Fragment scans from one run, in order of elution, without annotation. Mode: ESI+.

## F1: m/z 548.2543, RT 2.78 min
Product m/z, Relative intensity
119.086, 273
133.064, 76
263.129, 87
307.119, 42
397.199, 127
411.177, 55
531.275, 1000

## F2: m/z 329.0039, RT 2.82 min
Product m/z, Relative intensity
80.982, 63
98.986, 1000
174.993, 456
176.988, 334
250.997, 139
251.004, 74
252.997, 493
310.913, 41

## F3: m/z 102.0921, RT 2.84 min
Product m/z, Relative intensity
58.070, 82
60.048, 1000
60.084, 155
72.084, 37
74.100, 78
102.093, 752

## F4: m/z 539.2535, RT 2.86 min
Product m/z, Relative intensity
107.048, 53
131.050, 45
131.091, 54
159.079, 337
175.018, 143
231.079, 101
253.117, 25
483.193, 155
539.254, 1000

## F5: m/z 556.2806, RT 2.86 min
Product m/z, Relative intensity
107.052, 82
131.057, 32
159.081, 180
175.015, 58
231.081, 89
483.193, 134
539.256, 1000
556.287, 178

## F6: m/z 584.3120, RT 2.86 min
Product m/z, Relative intensity
107.051, 30
131.092, 52
159.080, 149
175.017, 146
231.072, 39
231.086, 59
253.116, 31
483.176, 43
483.190, 110
539.258, 997
584.315, 1000

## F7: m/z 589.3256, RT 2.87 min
Product m/z, Relative intensity
59.063, 132
59.070, 23
589.330, 1000

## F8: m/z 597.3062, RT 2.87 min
Product m/z, Relative intensity
59.066, 139
455.134, 111
473.055, 30
493.064, 15
597.303, 1000

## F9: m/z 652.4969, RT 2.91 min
Product m/z, Relative intensity
184.077, 14
309.255, 28
309.283, 344
596.255, 25
607.352, 26
617.428, 26
635.363, 53
635.390, 66
635.458, 184
652.497, 1000

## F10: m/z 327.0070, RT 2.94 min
Product m/z, Relative intensity
80.977, 55
98.986, 1000
128.951, 49
151.052, 70
152.063, 101
153.067, 71
162.930, 37
174.991, 520
215.030, 63
228.094, 43
229.102, 65
233.034, 44
251.003, 453
310.228, 50

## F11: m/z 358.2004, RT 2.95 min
Product m/z, Relative intensity
152.059, 32
215.025, 31
229.045, 47
247.053, 33
256.967, 89
341.095, 1000
358.201, 111

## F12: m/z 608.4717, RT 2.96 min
Product m/z, Relative intensity
133.083, 59
309.277, 1000
531.211, 79
548.265, 40
591.364, 316
591.434, 295
591.454, 83
608.475, 982

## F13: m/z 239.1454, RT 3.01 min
Product m/z, Relative intensity
77.045, 25
105.038, 177
163.072, 110
163.079, 142
197.092, 141
239.142, 1000

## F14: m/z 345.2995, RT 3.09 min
Product m/z, Relative intensity
55.058, 72
71.085, 37
81.070, 31
95.086, 133
109.113, 31
215.024, 57
234.042, 60
253.250, 147
271.266, 111
283.261, 180
327.289, 639
327.314, 35
328.009, 88
328.020, 79
328.077, 1000

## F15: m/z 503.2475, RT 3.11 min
Product m/z, Relative intensity
282.113, 91
309.144, 56
309.210, 188
323.224, 1000
341.250, 42
383.242, 291
383.258, 107
383.288, 124
385.181, 107
386.180, 384
386.202, 58
443.186, 129
443.269, 440
443.301, 33
443.320, 120
443.339, 43

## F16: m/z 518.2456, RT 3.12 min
Product m/z, Relative intensity
117.069, 57
282.127, 77
310.112, 31
310.127, 193
398.229, 85
458.239, 46
490.243, 47
518.252, 1000

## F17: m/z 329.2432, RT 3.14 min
Product m/z, Relative intensity
80.981, 14
98.986, 127
127.110, 6
174.992, 54
176.990, 39
207.046, 8
251.004, 8
252.997, 34
284.176, 14
329.242, 1000

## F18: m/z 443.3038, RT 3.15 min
Product m/z, Relative intensity
309.206, 322
323.227, 1000
324.242, 32
383.254, 245

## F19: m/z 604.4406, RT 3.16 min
Product m/z, Relative intensity
166.019, 92
195.117, 50
219.180, 93
221.182, 40
309.279, 773
384.185, 35
386.205, 88
587.380, 238
587.418, 1000

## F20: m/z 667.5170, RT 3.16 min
Product m/z, Relative intensity
88.075, 21
88.114, 73
309.214, 302
323.083, 63
323.230, 434
383.240, 34
607.501, 433
667.520, 1000

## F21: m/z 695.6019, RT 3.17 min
Product m/z, Relative intensity
59.064, 61
329.245, 373
350.316, 75
350.990, 75
351.307, 1000
351.330, 50
580.533, 598
635.486, 67
677.436, 69
695.603, 351

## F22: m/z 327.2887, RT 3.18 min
Product m/z, Relative intensity
77.041, 100
98.988, 699
151.052, 116
152.062, 283
153.072, 258
174.995, 320
215.023, 311
215.041, 56
226.078, 114
227.095, 57
228.086, 257
229.106, 201
233.045, 217
251.004, 398
251.045, 360
310.164, 100
310.204, 133
327.293, 1000

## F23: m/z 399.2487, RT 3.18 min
Product m/z, Relative intensity
57.071, 72
199.069, 163
256.948, 114
299.163, 522
338.968, 197
399.246, 1000

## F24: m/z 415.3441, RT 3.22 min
Product m/z, Relative intensity
59.061, 31
88.115, 794
89.113, 77
89.119, 64
119.085, 133
151.078, 824
191.111, 562
309.283, 1000
355.131, 153
357.131, 307
398.295, 243

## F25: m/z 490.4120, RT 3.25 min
Product m/z, Relative intensity
100.108, 411
133.984, 190
151.075, 50
414.332, 557
414.355, 167
430.122, 85
432.359, 512
455.367, 438
490.408, 1000

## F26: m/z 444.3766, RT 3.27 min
Product m/z, Relative intensity
59.061, 239
299.156, 538
315.186, 316
324.217, 107
399.250, 237
427.303, 123
444.376, 1000

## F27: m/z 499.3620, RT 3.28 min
Product m/z, Relative intensity
83.055, 21
89.066, 22
111.041, 44
137.053, 22
199.101, 127
309.280, 114
334.923, 34
373.965, 81
373.982, 36
378.990, 27
393.220, 41
393.236, 28
393.295, 28
395.029, 97
437.269, 24
439.055, 29
439.335, 48
499.361, 1000

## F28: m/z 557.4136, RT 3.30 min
Product m/z, Relative intensity
59.063, 74
133.085, 223
372.215, 280
451.257, 206
471.239, 105
494.250, 323
495.214, 889
497.191, 324
497.260, 324
513.148, 219
513.246, 329
513.295, 329
540.262, 675
557.406, 1000

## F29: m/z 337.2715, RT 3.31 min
Product m/z, Relative intensity
59.062, 102
155.114, 166
167.149, 344
216.942, 588
254.156, 424
276.993, 443
279.097, 1000

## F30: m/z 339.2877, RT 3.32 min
Product m/z, Relative intensity
98.973, 40
98.983, 50
114.953, 11
125.070, 29
130.932, 12
149.134, 13
158.998, 196
171.026, 21
219.018, 62
219.050, 90
237.115, 16
238.116, 13
256.958, 17
279.040, 117
322.270, 19
339.286, 1000

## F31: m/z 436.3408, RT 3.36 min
Product m/z, Relative intensity
149.023, 473
167.032, 197
279.154, 126
391.286, 778
436.338, 1000

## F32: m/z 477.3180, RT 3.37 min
Product m/z, Relative intensity
311.051, 129
417.129, 112
477.314, 1000

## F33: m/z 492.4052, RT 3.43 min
Product m/z, Relative intensity
100.110, 106
101.111, 97
102.128, 830
251.047, 458
307.107, 384
307.122, 59
340.986, 156
363.173, 1000
369.001, 222
383.024, 193
411.086, 239
411.101, 268
419.236, 626
425.106, 99
475.169, 147
475.294, 614
475.309, 378
492.403, 433

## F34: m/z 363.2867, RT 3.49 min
Product m/z, Relative intensity
149.025, 18
197.094, 16
198.982, 49
214.929, 17
227.189, 44
242.952, 82
247.135, 18
251.049, 74
280.101, 20
280.174, 83
280.205, 15
280.218, 15
289.143, 15
302.987, 15
303.006, 25
303.111, 20
321.199, 31
363.286, 1000

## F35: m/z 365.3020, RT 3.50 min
Product m/z, Relative intensity
139.010, 29
180.065, 26
200.932, 27
203.059, 19
222.118, 41
222.157, 24
223.145, 37
253.050, 35
261.005, 31
264.129, 53
281.193, 37
282.145, 55
282.178, 46
282.206, 28
323.209, 20
347.251, 41
347.274, 20
365.303, 1000

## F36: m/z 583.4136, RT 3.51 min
Product m/z, Relative intensity
119.086, 38
137.098, 51
159.117, 71
209.124, 69
219.134, 64
297.187, 37
413.266, 79
521.174, 39
523.133, 79
548.409, 51
565.395, 272
565.430, 41
566.233, 62
566.245, 72
566.258, 62
566.267, 92
566.285, 51
583.412, 1000

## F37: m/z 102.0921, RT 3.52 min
Product m/z, Relative intensity
58.068, 100
60.048, 1000
60.084, 196
74.099, 76
102.092, 966

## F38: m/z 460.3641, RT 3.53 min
Product m/z, Relative intensity
69.045, 64
119.085, 57
132.135, 32
133.065, 101
135.081, 33
281.142, 118
302.071, 98
309.279, 1000
323.218, 50
375.006, 109
377.191, 55
415.213, 236
443.328, 118

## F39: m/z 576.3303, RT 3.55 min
Product m/z, Relative intensity
119.087, 272
133.064, 70
156.098, 38
263.124, 49
397.202, 60
411.191, 51
429.916, 42
462.988, 43
531.273, 1000
576.336, 309

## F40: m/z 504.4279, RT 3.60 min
Product m/z, Relative intensity
88.112, 39
133.062, 40
165.090, 92
309.283, 113
321.279, 89
428.366, 1000
446.378, 418
504.425, 544

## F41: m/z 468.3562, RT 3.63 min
Product m/z, Relative intensity
133.086, 99
408.346, 1000

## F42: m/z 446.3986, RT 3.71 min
Product m/z, Relative intensity
88.116, 306
164.075, 142
165.094, 285
234.154, 64
267.113, 91
304.204, 48
363.202, 317
387.250, 82
401.339, 1000
411.314, 84
428.358, 430
428.380, 172
429.353, 86

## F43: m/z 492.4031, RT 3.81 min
Product m/z, Relative intensity
101.109, 92
102.128, 877
251.047, 335
307.106, 479
363.171, 785
369.003, 49
397.068, 60
409.249, 121
411.090, 104
411.121, 69
415.307, 35
419.233, 555
457.167, 73
475.297, 1000
492.401, 791

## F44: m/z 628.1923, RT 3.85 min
Product m/z, Relative intensity
207.035, 94
223.063, 238
266.999, 241
281.051, 232
297.084, 80
341.021, 172
355.071, 836
371.103, 1000
429.089, 139
445.120, 303
593.153, 125
611.163, 85
628.195, 820

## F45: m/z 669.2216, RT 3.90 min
Product m/z, Relative intensity
59.063, 141
59.073, 59
279.090, 90
294.939, 39
459.016, 49
548.953, 54
564.882, 36
564.934, 18
597.946, 56
606.991, 104
607.103, 245
608.913, 76
624.987, 77
650.932, 59
651.044, 20
669.218, 1000

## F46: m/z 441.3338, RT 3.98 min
Product m/z, Relative intensity
101.104, 42
172.941, 24
232.979, 7
233.017, 21
258.985, 15
276.948, 77
276.997, 54
300.917, 16
318.942, 49
339.161, 8
354.195, 17
358.224, 9
380.922, 18
380.956, 108
383.315, 207
397.022, 37
424.254, 19
441.336, 1000

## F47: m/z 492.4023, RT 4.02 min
Product m/z, Relative intensity
101.113, 130
102.128, 1000
149.020, 67
251.043, 140
307.110, 277
363.172, 694
363.196, 42
369.017, 64
383.018, 65
411.099, 89
419.220, 45
419.233, 271
419.248, 75
457.169, 71
475.274, 40
475.295, 618
492.399, 600

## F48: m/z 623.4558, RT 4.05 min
Product m/z, Relative intensity
59.065, 74
413.268, 79
545.301, 76
545.316, 61
563.141, 15
605.209, 48
623.456, 1000

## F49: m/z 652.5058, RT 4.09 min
Product m/z, Relative intensity
88.114, 77
184.076, 38
261.108, 22
261.125, 34
262.105, 34
565.397, 132
565.447, 66
635.330, 228
652.502, 1000

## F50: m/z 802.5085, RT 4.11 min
Product m/z, Relative intensity
802.241, 145
802.443, 36
802.490, 873
802.518, 1000
802.553, 164
802.591, 427

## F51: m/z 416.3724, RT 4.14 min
Product m/z, Relative intensity
88.113, 248
159.084, 32
177.127, 34
337.303, 120
371.330, 74
381.310, 187
399.241, 51
399.324, 1000

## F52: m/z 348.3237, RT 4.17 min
Product m/z, Relative intensity
69.039, 61
88.120, 61
98.986, 441
100.113, 30
113.062, 375
174.131, 39
174.997, 78
176.986, 219
227.939, 22
247.107, 46
253.000, 153
254.990, 109
255.003, 80
265.134, 36
313.276, 23
331.002, 548
331.179, 81
348.326, 1000

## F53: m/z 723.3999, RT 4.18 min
Product m/z, Relative intensity
59.064, 97
663.361, 212
723.397, 1000

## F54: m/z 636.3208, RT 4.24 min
Product m/z, Relative intensity
563.234, 38
589.297, 88
619.291, 1000

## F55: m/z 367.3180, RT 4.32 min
Product m/z, Relative intensity
88.113, 116
204.939, 33
263.017, 107
279.095, 136
280.095, 304
307.091, 27
367.317, 1000

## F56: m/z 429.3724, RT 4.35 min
Product m/z, Relative intensity
59.068, 94
88.115, 161
89.122, 139
102.128, 116
160.950, 62
165.092, 252
189.123, 67
215.147, 72
271.074, 81
309.053, 144
325.017, 59
328.094, 89
346.203, 244
387.236, 97
393.368, 97
429.376, 1000

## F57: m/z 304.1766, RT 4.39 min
Product m/z, Relative intensity
69.034, 50
69.040, 50
84.079, 82
113.061, 1000
183.953, 40
199.167, 126
262.983, 315

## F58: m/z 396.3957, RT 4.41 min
Product m/z, Relative intensity
59.064, 934
84.079, 28
295.229, 53
338.343, 68
379.264, 36
396.394, 1000

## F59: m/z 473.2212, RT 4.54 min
Product m/z, Relative intensity
147.020, 90
147.116, 32
165.031, 49
210.991, 32
229.002, 32
305.035, 44
361.097, 100
417.160, 1000
473.223, 504

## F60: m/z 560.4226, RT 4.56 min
Product m/z, Relative intensity
88.114, 1000
149.025, 144
283.262, 149
397.332, 59
543.337, 276
543.457, 69

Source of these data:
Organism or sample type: Homo sapiens
Method: positive ion mode
Material: white adipose tissue
Time: 7 days
Dose: 1 uM
Title: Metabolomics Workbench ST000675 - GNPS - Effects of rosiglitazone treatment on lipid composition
